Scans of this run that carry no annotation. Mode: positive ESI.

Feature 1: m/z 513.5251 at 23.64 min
257.229 / 100; 256.247 / 55; 258.213 / 54; 495.243 / 3; 496.413 / 2

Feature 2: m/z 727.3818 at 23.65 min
669.331 / 100; 613.269 / 70; 369.183 / 32; 557.209 / 14; 659.286 / 11; 700.227 / 7; 419.117 / 6; 195.832 / 6; 506.804 / 6; 104.107 / 5; 525.075 / 5; 102.884 / 5; 209.833 / 5

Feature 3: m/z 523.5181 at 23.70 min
184.073 / 100; 104.107 / 38; 506.361 / 21; 258.110 / 2

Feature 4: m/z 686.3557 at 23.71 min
487.280 / 100; 184.073 / 64; 104.107 / 52; 546.358 / 19; 133.086 / 11; 297.160 / 7; 435.223 / 7; 127.932 / 7; 595.878 / 6; 91.977 / 6; 147.120 / 6; 184.163 / 5; 523.704 / 5; 125.133 / 5

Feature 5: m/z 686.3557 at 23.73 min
669.488 / 100; 546.388 / 66; 668.858 / 26; 668.034 / 12; 431.189 / 7; 184.067 / 7; 625.521 / 6; 459.400 / 5; 430.313 / 5; 630.448 / 4; 628.658 / 4; 583.201 / 3; 626.891 / 2; 429.123 / 2; 407.291 / 2; 411.321 / 2

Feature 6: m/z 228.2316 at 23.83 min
211.105 / 100; 210.103 / 84; 192.220 / 39; 88.122 / 38; 102.065 / 36; 128.132 / 27; 168.061 / 20; 186.173 / 18; 116.119 / 12; 175.133 / 12; 158.155 / 11; 169.983 / 9; 114.073 / 9; 100.136 / 9; 186.955 / 8; 181.830 / 8; 167.074 / 6; 152.155 / 6

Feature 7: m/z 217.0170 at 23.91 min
157.025 / 100; 173.091 / 86; 155.009 / 69; 199.159 / 56; 147.082 / 27; 174.928 / 17; 176.006 / 16; 161.101 / 15; 199.983 / 14; 189.130 / 12; 133.119 / 12; 198.172 / 12; 129.031 / 10; 95.054 / 9; 158.025 / 9; 156.105 / 8; 110.961 / 8; 114.967 / 6

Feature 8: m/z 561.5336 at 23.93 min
306.235 / 100; 543.521 / 44; 544.407 / 32; 433.731 / 20; 503.372 / 18; 289.281 / 17; 256.224 / 15; 434.423 / 15; 461.420 / 14; 501.343 / 12; 271.260 / 12; 294.326 / 10; 473.477 / 7; 210.242 / 6; 515.488 / 6; 502.328 / 6; 427.690 / 6; 517.427 / 5

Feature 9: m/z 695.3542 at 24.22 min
596.465 / 100; 605.481 / 86; 677.206 / 50; 634.996 / 49; 597.650 / 42; 638.015 / 37; 610.354 / 36; 465.355 / 31; 635.880 / 27; 660.562 / 25; 636.900 / 25; 611.219 / 24; 563.733 / 24; 290.735 / 23; 399.948 / 22; 575.506 / 21; 553.591 / 21; 678.171 / 20

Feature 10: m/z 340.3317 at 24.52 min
322.267 / 100; 312.368 / 89; 267.234 / 55; 323.254 / 31; 298.326 / 29; 242.009 / 18; 256.202 / 16; 291.302 / 15; 280.231 / 14; 284.182 / 13; 186.071 / 11; 171.978 / 11; 266.258 / 10; 200.137 / 9; 95.045 / 8; 305.249 / 8; 270.221 / 8; 253.180 / 7

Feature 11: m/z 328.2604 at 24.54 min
310.293 / 100; 267.270 / 13; 311.285 / 7; 282.285 / 6; 300.316 / 3

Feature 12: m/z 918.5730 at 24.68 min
581.243 / 100; 637.306 / 30; 525.180 / 23; 393.087 / 7; 337.025 / 2; 282.279 / 2

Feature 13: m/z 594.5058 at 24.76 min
346.208 / 100; 313.236 / 85; 344.193 / 43; 282.279 / 34; 263.237 / 24; 280.264 / 19; 245.227 / 10; 362.203 / 9; 264.181 / 7; 248.099 / 7; 265.253 / 7; 257.174 / 6; 234.083 / 5; 247.242 / 5; 95.085 / 4; 313.736 / 3; 149.132 / 3; 109.101 / 3

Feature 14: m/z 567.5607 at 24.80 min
284.264 / 100; 283.243 / 75; 549.387 / 71; 285.243 / 62; 507.483 / 43; 495.587 / 40; 550.362 / 21; 423.303 / 20; 427.104 / 20; 286.264 / 19; 282.323 / 19; 477.459 / 17; 493.489 / 16; 535.499 / 14; 435.386 / 14; 523.539 / 12; 426.081 / 10; 424.363 / 10

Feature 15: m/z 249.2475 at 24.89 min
150.067 / 100; 136.045 / 98; 164.100 / 77; 151.066 / 73; 165.101 / 59; 178.109 / 57; 135.037 / 51; 192.175 / 47; 193.154 / 46; 149.063 / 44; 122.108 / 43; 179.106 / 42; 137.105 / 40; 96.081 / 28; 206.162 / 27; 163.070 / 25; 123.030 / 25; 166.114 / 25

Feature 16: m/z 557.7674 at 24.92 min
540.317 / 100; 539.387 / 60; 497.317 / 38; 416.746 / 35; 541.522 / 33; 521.585 / 24; 498.436 / 24; 283.269 / 22; 425.478 / 20; 277.141 / 19; 512.259 / 18; 475.003 / 16; 542.331 / 15; 522.568 / 15; 297.150 / 15; 483.394 / 14; 251.115 / 12; 417.457 / 11

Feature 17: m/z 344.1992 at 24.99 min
280.223 / 100; 326.272 / 57; 327.272 / 50; 245.178 / 36; 263.232 / 27; 342.185 / 25; 217.270 / 19; 218.143 / 18; 316.178 / 16; 246.119 / 15; 259.097 / 14; 204.053 / 13; 287.020 / 10; 284.178 / 10; 302.227 / 10; 340.219 / 9; 244.054 / 9; 219.251 / 7

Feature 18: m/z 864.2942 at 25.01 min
846.596 / 100; 679.751 / 78; 583.347 / 56; 782.732 / 35; 777.775 / 27; 804.946 / 24; 623.625 / 15; 551.516 / 13; 792.318 / 13; 653.740 / 13; 807.294 / 13; 805.712 / 12; 679.012 / 12; 183.934 / 12; 704.573 / 11; 776.551 / 11; 319.022 / 10; 665.679 / 10

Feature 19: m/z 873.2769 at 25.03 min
688.778 / 100; 592.396 / 17; 687.847 / 15; 855.657 / 12; 854.623 / 7; 591.474 / 6; 829.166 / 6; 837.051 / 6; 814.679 / 5; 771.741 / 4; 799.620 / 3; 856.659 / 3; 674.662 / 3; 776.015 / 3; 838.086 / 3; 742.523 / 3; 785.691 / 3; 770.773 / 3

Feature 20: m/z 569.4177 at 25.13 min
288.226 / 100; 569.412 / 82; 551.323 / 41; 552.402 / 19; 311.282 / 16; 509.304 / 16; 428.060 / 12; 429.087 / 10; 497.527 / 8; 533.314 / 8; 481.472 / 7; 512.398 / 6; 510.384 / 6; 439.362 / 5; 441.348 / 5; 437.371 / 5; 492.562 / 5; 495.348 / 5

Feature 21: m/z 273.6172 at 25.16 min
196.112 / 100; 133.101 / 85; 205.888 / 62; 232.827 / 61; 129.114 / 60; 93.882 / 60; 150.168 / 60; 97.880 / 58; 120.007 / 52; 92.056 / 49

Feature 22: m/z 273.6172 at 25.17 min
255.229 / 100; 257.196 / 76; 217.236 / 24; 239.171 / 24; 232.060 / 23; 214.131 / 22; 215.060 / 21; 174.940 / 21; 246.168 / 20; 135.028 / 18; 256.092 / 17; 200.973 / 16; 213.059 / 15; 161.176 / 14; 149.161 / 13; 228.226 / 12; 189.115 / 11; 203.232 / 11

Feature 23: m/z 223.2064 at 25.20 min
205.169 / 100; 207.028 / 16; 149.115 / 11; 109.051 / 11; 123.137 / 9; 163.129 / 8; 121.125 / 7; 97.029 / 7; 206.258 / 5; 111.093 / 5; 177.182 / 5; 135.143 / 4; 125.105 / 4; 209.041 / 4; 83.104 / 4; 165.100 / 3; 181.202 / 3; 147.043 / 3

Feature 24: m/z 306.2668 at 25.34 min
306.267 / 100; 298.121 / 2; 131.851 / 1; 240.074 / 1; 176.810 / 1; 201.165 / 1

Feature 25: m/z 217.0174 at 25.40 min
199.042 / 100; 173.064 / 97; 155.048 / 87; 157.178 / 85; 161.179 / 22; 175.079 / 21; 175.980 / 15; 199.894 / 15; 133.143 / 15; 129.036 / 10; 119.040 / 9; 149.091 / 6; 159.104 / 5; 135.055 / 4; 111.083 / 4; 139.111 / 4; 103.087 / 3; 137.159 / 3

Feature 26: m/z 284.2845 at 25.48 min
266.231 / 100; 248.219 / 60; 267.210 / 12; 249.234 / 6; 265.267 / 4; 199.138 / 3; 227.176 / 3; 213.179 / 3; 247.257 / 3; 164.101 / 3; 178.140 / 2; 150.147 / 2; 171.105 / 2; 185.154 / 2

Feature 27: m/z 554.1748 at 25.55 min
537.426 / 100; 283.225 / 54; 284.297 / 47; 536.379 / 45; 271.243 / 32; 282.226 / 29; 272.211 / 19; 270.217 / 14; 369.342 / 8; 285.350 / 7; 535.461 / 7; 449.290 / 6; 493.380 / 5; 327.137 / 4; 494.442 / 4; 273.265 / 4; 304.251 / 3; 266.213 / 3

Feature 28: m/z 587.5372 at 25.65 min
531.245 / 100; 569.534 / 75; 570.604 / 32; 306.302 / 32; 532.287 / 23; 527.517 / 20; 453.052 / 17; 529.520 / 16; 452.212 / 15; 552.321 / 14; 282.245 / 13; 488.258 / 9; 543.425 / 9; 551.361 / 8; 541.446 / 8; 513.199 / 8; 445.732 / 7; 388.467 / 7

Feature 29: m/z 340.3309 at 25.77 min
322.276 / 100; 309.240 / 37; 323.262 / 22; 269.163 / 14; 186.046 / 11; 312.373 / 11; 242.128 / 8; 298.234 / 7; 305.235 / 7; 282.336 / 7; 209.207 / 6; 256.226 / 6; 248.312 / 6; 102.081 / 5; 281.267 / 5; 228.076 / 5; 294.269 / 5; 284.293 / 5

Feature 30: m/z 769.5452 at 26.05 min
761.034 / 100; 635.085 / 99; 761.674 / 47; 341.283 / 38; 385.425 / 33; 377.721 / 28; 738.959 / 26; 221.001 / 25; 355.693 / 24; 333.819 / 22; 752.603 / 21; 265.006 / 19; 717.659 / 18; 309.218 / 18; 177.077 / 16; 399.737 / 16; 353.199 / 15; 488.267 / 15

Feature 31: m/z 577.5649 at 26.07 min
296.317 / 100; 559.509 / 47; 560.429 / 23; 517.405 / 18; 569.130 / 18; 282.323 / 18; 308.250 / 14; 265.244 / 10; 561.518 / 8; 519.480 / 8; 518.396 / 6; 522.442 / 6; 503.559 / 6; 542.663 / 5; 447.383 / 5; 239.304 / 5; 533.182 / 5; 295.103 / 4

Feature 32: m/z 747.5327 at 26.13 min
739.190 / 100; 613.130 / 60; 341.420 / 22; 730.402 / 20; 377.973 / 17; 355.743 / 17; 695.027 / 16; 385.413 / 16; 717.247 / 16; 221.055 / 15; 333.780 / 14; 399.713 / 12; 265.118 / 12; 176.978 / 10; 353.229 / 10; 295.709 / 7; 552.633 / 7; 604.350 / 7

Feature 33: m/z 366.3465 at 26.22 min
348.286 / 100; 349.230 / 42; 306.318 / 18; 324.285 / 18; 308.236 / 17; 310.309 / 16; 282.163 / 15; 307.205 / 11; 254.209 / 10; 330.294 / 10; 240.189 / 10; 338.408 / 9; 123.040 / 8; 308.993 / 8; 296.318 / 8; 268.148 / 7; 265.321 / 7; 311.292 / 6

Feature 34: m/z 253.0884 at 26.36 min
235.192 / 100; 195.059 / 55; 211.073 / 42; 193.000 / 33; 59.031 / 29; 236.280 / 21; 196.151 / 16; 151.067 / 13; 217.255 / 13; 207.188 / 13; 169.068 / 9; 109.076 / 8; 138.098 / 8; 123.073 / 7; 225.184 / 6; 137.081 / 5; 179.152 / 4; 178.206 / 4

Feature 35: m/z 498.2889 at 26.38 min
216.986 / 100; 480.454 / 64; 481.445 / 38; 438.383 / 26; 442.453 / 21; 440.452 / 17; 441.379 / 12; 408.873 / 12; 434.073 / 10; 413.360 / 10; 439.370 / 8; 242.266 / 8; 295.279 / 7; 437.506 / 7; 479.535 / 6; 489.515 / 5; 443.285 / 5; 326.321 / 5

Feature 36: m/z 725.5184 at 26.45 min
717.195 / 100; 591.059 / 56; 355.902 / 20; 385.344 / 18; 341.322 / 15; 251.733 / 14; 708.755 / 13; 377.751 / 13; 695.051 / 12; 221.085 / 12; 673.331 / 12; 399.789 / 10; 177.036 / 8; 333.693 / 8; 265.109 / 8; 309.143 / 7; 353.214 / 7; 707.860 / 7

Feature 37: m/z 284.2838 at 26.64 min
266.263 / 100; 267.232 / 74; 248.259 / 55; 249.245 / 38; 247.285 / 6; 284.284 / 5; 164.109 / 4; 213.209 / 4; 227.191 / 3; 171.108 / 3; 150.080 / 3; 199.203 / 3; 178.138 / 3; 129.071 / 3; 185.157 / 3; 111.073 / 3; 192.164 / 3; 142.092 / 3

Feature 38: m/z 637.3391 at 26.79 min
353.188 / 100; 637.343 / 99; 581.286 / 91; 525.224 / 24; 165.032 / 14; 581.209 / 12; 297.125 / 11; 241.063 / 7; 525.157 / 7; 393.088 / 5; 229.099 / 2; 239.084 / 2

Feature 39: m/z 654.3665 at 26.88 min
637.447 / 100; 636.474 / 14; 594.198 / 6; 316.350 / 6; 638.327 / 5; 195.067 / 5; 593.050 / 5; 511.525 / 4; 596.804 / 3; 595.285 / 2; 481.457 / 2; 390.373 / 2; 573.428 / 2

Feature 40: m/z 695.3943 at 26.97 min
637.341 / 100; 581.279 / 35; 353.188 / 21; 695.392 / 11; 525.215 / 4; 287.162 / 3; 257.007 / 3; 403.314 / 2; 230.255 / 2; 226.803 / 2; 270.243 / 2; 504.043 / 2; 617.440 / 2; 451.694 / 2; 328.002 / 2; 93.999 / 2; 315.750 / 2; 241.230 / 2

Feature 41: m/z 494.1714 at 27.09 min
476.362 / 100; 475.436 / 91; 477.318 / 21; 339.342 / 16; 434.390 / 12; 448.472 / 9; 458.331 / 8; 449.828 / 8; 436.416 / 7; 435.656 / 7; 459.304 / 6; 433.241 / 6; 406.473 / 5; 210.021 / 5; 421.401 / 5; 451.366 / 5; 185.011 / 4; 422.393 / 4

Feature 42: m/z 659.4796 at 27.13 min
651.144 / 100; 524.976 / 29; 629.228 / 9; 377.691 / 8; 355.716 / 8; 642.726 / 7; 341.304 / 7; 385.330 / 6; 399.976 / 5; 606.940 / 5; 516.350 / 5; 221.059 / 4; 641.826 / 3; 273.720 / 3; 265.064 / 3; 177.103 / 3; 652.217 / 3; 333.723 / 3

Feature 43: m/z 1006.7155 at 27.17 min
277.149 / 100; 641.618 / 92; 295.206 / 84; 989.770 / 70; 351.244 / 70; 291.137 / 70; 659.582 / 64; 645.472 / 59; 273.177 / 48; 627.549 / 41; 623.616 / 41; 535.451 / 41; 489.446 / 36; 515.512 / 31; 507.454 / 31; 545.457 / 31; 333.234 / 29; 517.394 / 26

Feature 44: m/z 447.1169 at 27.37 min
343.016 / 100; 361.027 / 65; 149.045 / 31; 342.019 / 18; 341.017 / 17; 359.029 / 11; 147.066 / 11; 360.030 / 10; 183.149 / 10; 151.042 / 9; 326.984 / 8; 259.014 / 8; 225.043 / 6; 391.108 / 4; 161.035 / 4; 227.039 / 4; 431.087 / 3; 223.065 / 3

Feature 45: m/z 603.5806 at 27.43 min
308.236 / 100; 296.273 / 43; 545.528 / 18; 291.279 / 16; 585.546 / 14; 586.463 / 13; 543.489 / 7; 491.502 / 6; 273.341 / 4; 493.145 / 4; 309.155 / 4; 567.765 / 3; 518.430 / 3; 559.001 / 3; 265.300 / 3; 450.478 / 3; 587.481 / 3; 519.454 / 3

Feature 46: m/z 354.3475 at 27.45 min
336.355 / 100; 103.023 / 66; 337.306 / 51; 175.097 / 42; 266.989 / 17; 95.129 / 5; 285.131 / 5; 309.296 / 4; 295.280 / 4; 214.179 / 4; 253.247 / 4; 301.363 / 3; 308.343 / 3; 221.145 / 3; 294.277 / 3; 175.935 / 3; 222.279 / 3; 97.119 / 3

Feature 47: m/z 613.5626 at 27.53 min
596.581 / 100; 502.551 / 27; 595.585 / 11; 475.521 / 10; 597.617 / 8; 501.475 / 7; 553.470 / 7; 357.113 / 6; 358.260 / 5; 554.515 / 5; 578.569 / 5; 318.176 / 4; 528.515 / 4; 598.663 / 3; 555.651 / 3; 552.577 / 3; 571.190 / 3; 529.188 / 3

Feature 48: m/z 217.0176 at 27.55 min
157.000 / 100; 199.136 / 89; 155.019 / 88; 173.000 / 76; 175.954 / 46; 175.184 / 31; 161.043 / 16; 189.146 / 13; 115.070 / 11; 114.092 / 11; 159.091 / 10; 149.012 / 10; 147.103 / 9; 111.017 / 8; 126.996 / 5; 133.132 / 4; 157.974 / 4; 131.039 / 4

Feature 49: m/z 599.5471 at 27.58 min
581.618 / 100; 582.460 / 93; 591.230 / 59; 539.390 / 35; 541.481 / 32; 569.242 / 31; 563.593 / 24; 540.194 / 24; 311.299 / 24; 515.254 / 21; 583.586 / 18; 487.482 / 17; 557.436 / 15; 543.446 / 14; 405.447 / 14; 572.529 / 13; 507.310 / 11; 494.210 / 11

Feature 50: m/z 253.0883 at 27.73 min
235.151 / 100; 195.014 / 79; 210.947 / 53; 193.009 / 38; 236.156 / 24; 217.181 / 18; 196.123 / 18; 207.147 / 17; 150.998 / 12; 138.081 / 12; 123.106 / 10; 194.126 / 10; 178.154 / 9; 197.137 / 4; 113.102 / 4; 111.113 / 4; 137.133 / 4; 165.174 / 4

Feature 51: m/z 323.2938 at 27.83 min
113.060 / 100; 109.101 / 72; 123.117 / 67; 137.133 / 64; 323.292 / 56; 151.148 / 52; 137.096 / 44; 123.081 / 42; 95.085 / 42; 155.107 / 35; 277.289 / 34; 165.164 / 26; 305.284 / 26; 127.075 / 23; 165.127 / 22; 151.112 / 21; 179.143 / 21; 97.101 / 20

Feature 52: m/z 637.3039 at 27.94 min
581.242 / 100; 637.305 / 51; 525.179 / 35; 393.087 / 15; 337.024 / 7; 469.117 / 4; 353.188 / 2; 449.147 / 2

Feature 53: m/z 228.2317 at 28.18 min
211.211 / 100; 193.130 / 98; 175.116 / 41; 210.139 / 18; 128.131 / 4; 135.140 / 3; 102.123 / 3; 88.123 / 3; 129.152 / 3; 170.120 / 2; 83.087 / 2; 151.154 / 2

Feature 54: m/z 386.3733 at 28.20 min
368.359 / 100; 369.334 / 24; 304.298 / 4; 218.113 / 4; 350.416 / 4; 326.265 / 4; 327.173 / 3; 343.196 / 2; 328.214 / 2

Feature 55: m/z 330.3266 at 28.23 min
313.302 / 100; 322.210 / 21; 292.720 / 19

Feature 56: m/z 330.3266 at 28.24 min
313.281 / 100; 312.290 / 45; 330.325 / 12; 270.210 / 5; 311.264 / 3; 313.947 / 2

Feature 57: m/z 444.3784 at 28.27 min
426.338 / 100; 311.293 / 64; 384.210 / 51; 427.429 / 51; 388.253 / 32; 300.331 / 30; 429.213 / 25; 385.314 / 21; 386.346 / 14; 230.045 / 13; 408.393 / 12; 414.337 / 11; 381.281 / 11; 387.163 / 11; 216.036 / 10; 341.057 / 10; 399.242 / 10; 359.012 / 10

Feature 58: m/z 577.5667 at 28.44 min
296.305 / 100; 282.270 / 98; 577.570 / 25; 559.491 / 16; 560.484 / 12; 568.974 / 7; 265.281 / 6; 279.251 / 5; 517.496 / 5; 519.477 / 4; 270.255 / 4; 518.445 / 2; 561.480 / 2; 247.224 / 2

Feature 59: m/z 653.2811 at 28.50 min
597.302 / 100; 369.177 / 17; 541.221 / 11; 447.213 / 5; 329.085 / 3; 385.172 / 3

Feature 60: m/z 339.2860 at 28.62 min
339.284 / 100; 321.335 / 28; 303.313 / 9; 283.193 / 4; 279.158 / 4; 251.241 / 3; 177.103 / 3; 137.120 / 3; 322.290 / 3; 265.258 / 3; 97.086 / 3; 293.164 / 3; 281.226 / 3; 255.158 / 2; 183.178 / 2; 123.108 / 2; 149.077 / 2; 83.097 / 2

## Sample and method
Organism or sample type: Homo sapiens
MS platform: LTQ Orbitrap Velos
This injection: method: lipidomics, positive mode; material: Calu-3 2B4 cells; time: 12 hours; treatment: mock infection
Study: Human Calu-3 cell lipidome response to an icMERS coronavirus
